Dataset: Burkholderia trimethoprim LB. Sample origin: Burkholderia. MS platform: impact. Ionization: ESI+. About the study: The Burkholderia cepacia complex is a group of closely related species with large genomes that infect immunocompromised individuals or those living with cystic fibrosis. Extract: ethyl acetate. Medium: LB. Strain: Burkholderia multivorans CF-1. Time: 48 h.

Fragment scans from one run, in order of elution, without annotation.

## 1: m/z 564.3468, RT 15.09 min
VERY STRONG at m/z 282.185.
MEDIUM at m/z 283.188, 564.342, 311.294, 368.352, 173.083.
WEAK at m/z 123.117, 95.085.

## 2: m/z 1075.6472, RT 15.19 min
VERY STRONG at m/z 549.318.
STRONG at m/z 505.329, 550.322.
MEDIUM at m/z 506.333, 551.325.
WEAK at m/z 809.976.

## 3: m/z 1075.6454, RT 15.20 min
VERY STRONG at m/z 549.317.
STRONG at m/z 505.328, 550.321.
MEDIUM at m/z 506.331.
WEAK at m/z 551.323, 809.976.

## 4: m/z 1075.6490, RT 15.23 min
VERY STRONG at m/z 549.317.
STRONG at m/z 550.321, 505.328.
MEDIUM at m/z 506.331, 809.974.
WEAK at m/z 551.325, 167.143, 810.475, 809.472.

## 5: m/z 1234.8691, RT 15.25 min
VERY STRONG at m/z 708.540, 162.076.
STRONG at m/z 709.543.
MEDIUM at m/z 710.546.
WEAK at m/z 163.080.

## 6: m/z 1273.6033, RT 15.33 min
VERY STRONG at m/z 637.304, 1273.598.
STRONG at m/z 581.242, 638.307.
MEDIUM at m/z 582.245, 639.310.

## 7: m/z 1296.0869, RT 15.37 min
VERY STRONG at m/z 659.287.
STRONG at m/z 1296.085, 660.290, 977.936.
MEDIUM at m/z 977.433, 637.305, 978.437, 1293.599, 1294.102, 1293.090, 975.457, 661.293, 638.309.
WEAK at m/z 978.934, 974.950, 975.961, 659.789.

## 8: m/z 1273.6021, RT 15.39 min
VERY STRONG at m/z 637.305, 1273.601.
STRONG at m/z 638.308.
MEDIUM at m/z 581.243, 639.311.
WEAK at m/z 582.245.

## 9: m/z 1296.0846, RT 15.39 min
VERY STRONG at m/z 659.286.
STRONG at m/z 1296.084, 660.291, 977.935, 977.435.
MEDIUM at m/z 637.304, 1293.599, 978.435, 1293.086, 975.457, 1294.102, 638.308, 974.954, 661.291, 975.960, 978.940.
WEAK at m/z 1292.578, 659.786.

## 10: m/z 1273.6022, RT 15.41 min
VERY STRONG at m/z 637.305, 1273.601.
STRONG at m/z 638.308.
MEDIUM at m/z 581.242, 639.312.
WEAK at m/z 582.246.

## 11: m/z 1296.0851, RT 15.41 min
VERY STRONG at m/z 659.286.
STRONG at m/z 1296.085, 660.290, 977.937.
MEDIUM at m/z 977.434, 637.305, 978.437, 1293.601, 1294.105, 1293.088, 661.293, 638.308, 974.954, 975.457.
WEAK at m/z 975.958, 978.936, 659.787.

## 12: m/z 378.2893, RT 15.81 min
VERY STRONG at m/z 378.288.
STRONG at m/z 131.002, 341.306, 267.269, 112.029.

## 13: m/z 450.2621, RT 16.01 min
VERY STRONG at m/z 450.262.
MEDIUM at m/z 226.084.
WEAK at m/z 184.074, 269.102, 242.115.

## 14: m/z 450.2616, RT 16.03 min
VERY STRONG at m/z 450.261.
MEDIUM at m/z 226.083.
WEAK at m/z 242.114, 269.103, 184.073, 241.108, 268.096.
